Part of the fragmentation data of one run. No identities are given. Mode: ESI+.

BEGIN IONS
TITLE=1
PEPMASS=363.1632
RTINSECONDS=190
363.1616 100
305.1586 8
346.9591 4
263.9660 4
361.2281 4
304.0699 4
180.0015 3
290.9693 3
138.0495 3
181.0668 3
262.8254 3
201.0574 3
303.0466 3
244.0510 3
264.9028 3
306.1536 3
195.1032 2
289.0814 2
279.9757 2
275.0755 2
242.9961 2
END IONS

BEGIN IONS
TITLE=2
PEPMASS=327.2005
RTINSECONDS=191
327.1961 100
89.0584 65
177.1111 54
133.0853 47
311.1673 29
283.1698 22
221.1403 13
260.8880 12
247.0833 11
256.9296 11
262.9349 11
284.9194 10
237.0338 9
255.9799 9
197.0163 9
197.1212 8
311.2978 8
239.1481 8
90.0630 7
200.0442 7
267.1810 7
287.0353 7
END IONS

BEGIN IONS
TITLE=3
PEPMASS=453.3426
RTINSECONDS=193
453.3406 100
326.2807 14
210.1461 8
451.2208 8
409.1703 7
435.3549 5
329.9946 5
374.1448 5
172.9408 5
204.9885 5
182.1504 4
451.2713 4
255.9836 4
387.2108 4
215.0488 4
437.3178 3
214.9341 3
253.9571 3
209.1559 3
403.1064 3
227.1973 3
287.9744 3
END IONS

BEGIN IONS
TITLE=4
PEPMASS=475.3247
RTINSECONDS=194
475.3261 100
459.2729 19
133.0833 5
460.2862 4
131.0666 3
415.1497 3
134.0906 3
226.8918 3
450.2937 3
455.9519 3
103.0739 3
244.9071 3
329.0114 2
89.0596 2
109.0263 2
289.0595 2
438.9691 2
177.1124 2
334.8611 2
375.0039 2
175.1046 2
203.0308 2
END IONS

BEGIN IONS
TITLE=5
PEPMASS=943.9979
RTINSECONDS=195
943.9994 100
361.8683 15
442.3860 15
694.8757 15
622.8505 15
704.4784 14
941.4742 14
332.9443 13
563.2851 13
695.0229 13
620.6790 12
807.1443 12
211.0940 12
138.0535 11
153.0615 11
247.9287 10
344.8837 10
778.8340 10
838.5682 10
706.7657 10
709.2067 9
171.0692 9
END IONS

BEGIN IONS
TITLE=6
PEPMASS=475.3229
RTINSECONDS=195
475.3233 100
459.2750 12
89.0581 9
133.0869 5
177.1076 4
351.2017 4
177.1203 4
103.0362 4
87.0415 3
219.8952 3
320.0339 3
473.1956 3
376.0498 3
350.9047 3
402.9326 2
236.9892 2
279.9381 2
358.9339 2
393.9181 2
460.2774 2
283.1692 2
393.2271 2
END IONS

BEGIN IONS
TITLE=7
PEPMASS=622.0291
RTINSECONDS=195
622.0260 100
245.9361 14
306.0544 10
331.9577 10
592.0812 8
401.9866 8
270.9280 7
306.8104 7
349.9880 7
140.9853 6
283.9487 6
284.9339 6
420.8531 6
311.9469 6
450.5381 6
212.9130 6
317.0940 6
397.0253 6
576.7571 6
182.9875 5
267.9453 5
353.9603 5
END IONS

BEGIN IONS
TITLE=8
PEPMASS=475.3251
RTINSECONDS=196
475.3226 100
459.2780 12
177.1041 5
473.0814 5
133.0829 4
227.1265 4
419.9478 4
460.2784 3
169.0249 3
390.0653 3
394.9388 3
455.3600 3
367.8813 3
269.1531 3
385.2068 3
407.1882 3
310.9699 2
325.1554 2
375.0865 2
243.0551 2
365.2896 2
460.3238 2
END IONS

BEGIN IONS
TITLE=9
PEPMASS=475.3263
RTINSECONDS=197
475.3254 100
459.2747 12
133.0824 5
473.2776 4
298.0725 4
460.2809 4
358.0929 4
313.9206 3
287.9463 3
89.0561 3
193.0475 3
471.8812 3
279.1827 3
256.0468 3
377.0080 3
452.8362 3
461.1067 3
471.6770 3
153.0965 3
164.9855 3
161.1192 2
411.9974 2
END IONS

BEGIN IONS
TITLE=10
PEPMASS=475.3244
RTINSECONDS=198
475.3239 100
459.2790 15
133.0885 9
460.2802 6
89.0613 6
285.9969 5
309.1905 5
473.3640 4
177.1115 4
279.9234 4
303.0237 4
219.0048 3
446.0283 3
450.9644 3
393.2072 3
363.0137 3
397.4094 3
431.0867 3
241.0201 3
358.8893 3
456.3585 3
473.3037 3
END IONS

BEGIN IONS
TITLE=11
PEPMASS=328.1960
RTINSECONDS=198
311.1707 100
283.1738 84
328.1949 30
284.1778 22
89.0565 18
177.1122 15
133.0862 12
205.1007 12
283.1303 11
312.1729 11
311.1198 6
133.0687 6
134.0906 6
182.9505 6
313.1752 5
313.2233 5
266.1666 5
293.1543 5
225.9789 4
294.1641 4
174.9854 4
283.0499 4
END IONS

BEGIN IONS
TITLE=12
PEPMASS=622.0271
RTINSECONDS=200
622.0287 100
291.9319 12
331.9496 10
246.9183 9
453.4888 8
186.9602 8
287.9449 7
238.9533 7
435.0072 7
475.9830 6
562.0012 6
183.0027 5
254.9078 5
510.0020 5
522.9568 5
499.1376 5
308.9342 4
534.0926 4
254.9243 4
266.9261 4
371.9522 4
494.8938 4
END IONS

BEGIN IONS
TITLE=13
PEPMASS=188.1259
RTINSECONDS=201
170.1161 100
152.1034 21
171.1244 15
98.0047 10
170.0505 9
175.9981 7
142.1208 7
162.0063 7
147.9601 6
125.1000 6
141.9902 5
141.9508 4
129.9318 3
END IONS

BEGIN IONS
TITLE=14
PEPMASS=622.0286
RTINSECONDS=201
622.0300 100
158.8920 11
509.5009 11
416.9599 11
540.4802 11
210.9530 10
305.0907 10
271.0457 10
261.9527 9
496.8064 9
482.8992 9
531.0109 9
428.8330 9
157.0245 8
198.9959 8
552.9977 8
228.9118 8
345.0531 8
396.8938 8
534.9327 8
491.8498 8
536.0311 8
END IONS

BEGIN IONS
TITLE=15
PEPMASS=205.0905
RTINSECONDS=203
205.0904 100
145.0499 14
149.0232 14
173.1001 13
183.0772 13
186.9768 12
157.9989 11
194.9460 8
145.0189 8
160.0597 8
170.1187 5
END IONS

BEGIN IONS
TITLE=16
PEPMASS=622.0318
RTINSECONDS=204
622.0284 100
595.1404 11
443.0034 8
450.6570 8
329.9728 7
528.0109 7
437.5085 7
540.0000 7
477.9858 6
417.9660 6
387.9781 6
393.9667 6
511.9604 6
537.1681 6
339.4122 6
363.9340 6
336.0163 5
540.5085 5
309.9260 5
357.1069 5
526.5065 5
289.9415 5
END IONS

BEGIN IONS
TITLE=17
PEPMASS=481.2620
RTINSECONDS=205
481.2618 100
225.0431 13
223.0598 13
354.3474 8
83.0105 8
224.0671 7
299.0575 7
436.9788 7
240.9667 6
288.8466 6
370.8274 6
478.3407 6
221.0446 5
479.0191 5
292.9146 5
353.2176 5
433.9879 5
437.0121 5
200.0840 4
225.0001 4
226.0730 4
244.0820 4
END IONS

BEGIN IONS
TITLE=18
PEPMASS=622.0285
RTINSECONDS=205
622.0296 100
331.9593 8
271.9237 7
382.0346 6
394.9915 6
164.9600 6
431.3831 6
227.9196 5
290.0084 5
493.9525 5
541.0037 5
106.0261 5
375.8117 5
452.4789 5
525.2693 5
183.9570 4
307.9638 4
488.0241 4
512.0469 4
532.4962 4
267.9395 4
336.9031 4
END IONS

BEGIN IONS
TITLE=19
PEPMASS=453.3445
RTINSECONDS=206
453.3430 100
451.2499 24
210.1460 10
435.3299 8
209.1644 7
182.1483 5
436.3334 4
358.3954 4
111.0442 3
411.9825 3
174.9208 3
194.0867 2
396.9640 2
226.1910 2
227.1996 2
228.1576 2
394.0327 2
305.1231 2
316.9467 2
155.1437 2
182.1020 2
252.0452 2
END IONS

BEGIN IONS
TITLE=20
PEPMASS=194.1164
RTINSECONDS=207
194.1129 100
165.0863 19
172.9801 13
135.0401 11
167.0601 11
170.0340 10
153.1117 8
98.0614 8
119.0071 8
152.9763 8
101.0355 7
172.9418 7
149.0143 7
170.9829 7
150.9335 6
166.0879 6
168.1010 5
END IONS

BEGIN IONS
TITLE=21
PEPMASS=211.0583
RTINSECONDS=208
149.0217 100
165.0944 5
186.9688 5
159.0589 5
155.1091 4
143.9928 4
150.0357 4
171.0151 4
194.0480 4
211.0593 4
112.0363 3
150.0147 3
164.0273 3
193.1184 3
195.1202 2
END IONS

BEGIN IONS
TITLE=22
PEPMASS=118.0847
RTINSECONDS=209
118.0843 100
117.0706 10
116.9652 8
END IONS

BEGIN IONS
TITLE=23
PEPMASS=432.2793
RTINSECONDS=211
415.2543 100
432.2808 63
133.0843 18
416.2542 17
89.0596 13
177.1095 8
221.1346 8
222.1361 5
134.0835 4
404.9768 3
417.2538 3
333.9038 3
430.2620 3
430.3059 3
195.1252 3
87.0460 3
232.9676 3
343.1110 2
397.2318 2
262.0040 2
266.1671 2
418.6610 2
END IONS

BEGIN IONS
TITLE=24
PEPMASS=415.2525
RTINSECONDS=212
415.2545 100
133.0847 32
177.1091 25
89.0580 20
327.2060 10
222.1489 8
163.1161 8
178.1087 7
221.1487 7
353.2146 7
407.0258 6
135.1012 6
409.9579 6
142.0160 6
207.0957 6
409.0464 6
354.0068 6
230.9279 5
349.9067 5
399.2385 5
262.8885 5
354.9168 5
END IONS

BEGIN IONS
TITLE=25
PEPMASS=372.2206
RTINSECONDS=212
355.1944 100
327.2027 79
372.2227 51
356.2020 35
355.1584 28
177.1127 22
133.0849 19
89.0568 18
357.2044 18
165.0907 15
221.1373 14
205.1090 12
258.0217 11
328.2128 11
271.0815 10
243.1311 9
297.9813 9
248.0083 9
242.0266 8
332.0516 8
251.0769 7
308.1042 7
END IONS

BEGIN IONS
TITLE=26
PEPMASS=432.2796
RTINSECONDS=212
415.2528 100
432.2802 58
133.0840 17
416.2575 17
89.0587 14
177.1116 7
417.2574 5
283.1754 2
221.1356 2
265.1692 2
327.2054 1
397.2439 1
309.1917 1
371.2293 1
178.1153 1
END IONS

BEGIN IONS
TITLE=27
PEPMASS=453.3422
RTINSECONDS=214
453.3438 100
451.2165 31
435.3312 11
209.1620 7
210.1483 6
336.2231 6
182.1520 5
326.2825 4
226.1815 4
393.2037 3
436.3458 3
360.9809 2
308.8406 2
100.0914 2
169.9868 2
417.3311 2
100.1106 2
408.9542 2
413.2649 2
309.2755 1
397.1012 1
266.9387 1
END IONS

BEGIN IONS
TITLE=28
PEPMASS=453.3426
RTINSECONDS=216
453.3435 100
451.2467 20
451.2218 16
435.3289 15
182.1508 8
326.2826 8
209.1634 7
226.1969 5
210.1469 4
336.2267 3
227.1761 3
327.3846 2
87.0425 2
212.1587 2
325.9518 2
336.2019 2
264.9604 2
309.2517 2
399.9554 1
100.1141 1
319.1929 1
327.2852 1
END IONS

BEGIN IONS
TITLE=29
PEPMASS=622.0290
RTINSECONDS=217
622.0268 100
478.0146 11
444.9954 10
475.9823 9
393.9760 8
473.9729 7
509.1517 7
351.9590 7
557.9873 6
619.4867 5
246.9025 5
422.0407 5
222.9977 5
532.0120 5
223.9328 5
349.9571 5
370.1541 5
541.8536 5
75.0411 4
211.0868 4
245.9370 4
247.0231 4
END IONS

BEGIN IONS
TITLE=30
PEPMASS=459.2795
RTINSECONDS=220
459.2808 100
89.0590 56
133.0837 52
177.1141 28
443.2497 15
221.1401 9
394.4463 9
309.9703 8
267.9152 7
411.1167 7
210.8304 6
230.1900 6
207.1241 6
265.1775 6
331.1901 6
179.1221 6
362.6860 6
371.1936 5
134.0183 5
415.2598 5
443.0381 5
350.1964 5
END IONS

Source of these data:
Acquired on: maXis
Run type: blank
Method: maXis
Study: Standards and Controls Relating to Belizean Sediment Metabolome Analysis
Tags: Sediment metabolome
